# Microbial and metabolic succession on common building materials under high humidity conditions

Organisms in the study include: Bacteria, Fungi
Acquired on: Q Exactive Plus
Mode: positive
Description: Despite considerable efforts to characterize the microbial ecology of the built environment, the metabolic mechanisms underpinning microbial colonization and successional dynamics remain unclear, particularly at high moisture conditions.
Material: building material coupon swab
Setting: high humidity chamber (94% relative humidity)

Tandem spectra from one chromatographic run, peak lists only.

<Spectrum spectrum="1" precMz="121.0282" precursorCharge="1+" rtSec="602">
<mz>59.050 79.055 92.895 93.070 121.029</mz>
<intensity>36 29 24 100 50</intensity>
</Spectrum>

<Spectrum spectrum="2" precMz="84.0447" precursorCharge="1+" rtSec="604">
<mz>50.639 56.050 58.646 61.554 62.869 84.045</mz>
<intensity>2 14 2 2 2 100</intensity>
</Spectrum>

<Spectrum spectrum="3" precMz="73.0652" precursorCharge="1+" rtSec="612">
<mz>55.055 56.050 73.065</mz>
<intensity>42 34 100</intensity>
</Spectrum>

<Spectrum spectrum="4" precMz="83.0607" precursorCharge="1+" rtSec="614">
<mz>55.055 59.422 83.061</mz>
<intensity>34 17 100</intensity>
</Spectrum>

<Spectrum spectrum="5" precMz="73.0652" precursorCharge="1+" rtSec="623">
<mz>53.796 55.055 56.050 73.065</mz>
<intensity>16 18 21 100</intensity>
</Spectrum>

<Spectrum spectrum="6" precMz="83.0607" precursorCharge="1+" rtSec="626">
<mz>56.050 63.893 83.061</mz>
<intensity>43 22 100</intensity>
</Spectrum>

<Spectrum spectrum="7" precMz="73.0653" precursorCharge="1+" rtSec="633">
<mz>53.088 53.420 53.616 55.055 56.050 60.907 71.012 73.065</mz>
<intensity>19 21 19 28 42 18 18 100</intensity>
</Spectrum>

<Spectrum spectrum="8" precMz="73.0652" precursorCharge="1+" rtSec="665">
<mz>50.636 50.789 51.311 56.050 56.068 56.539 59.192 73.065</mz>
<intensity>36 35 36 44 33 36 46 100</intensity>
</Spectrum>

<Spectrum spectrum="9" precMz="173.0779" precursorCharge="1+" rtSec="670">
<mz>67.055 100.113 109.102 121.112 136.937 150.978 154.053 173.078</mz>
<intensity>12 9 12 8 10 7 7 100</intensity>
</Spectrum>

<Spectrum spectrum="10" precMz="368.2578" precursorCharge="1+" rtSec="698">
<mz>64.011 70.953 99.046 368.257</mz>
<intensity>4 5 5 100</intensity>
</Spectrum>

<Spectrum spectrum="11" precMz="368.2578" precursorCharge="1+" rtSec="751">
<mz>63.982 102.938 109.016 113.930 148.813 149.023 325.237 328.265 336.323 341.304 346.275 359.315 368.258</mz>
<intensity>3 3 3 4 5 4 4 26 5 5 25 5 100</intensity>
</Spectrum>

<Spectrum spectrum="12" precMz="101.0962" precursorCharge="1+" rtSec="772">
<mz>58.066 59.061 74.097</mz>
<intensity>12 100 13</intensity>
</Spectrum>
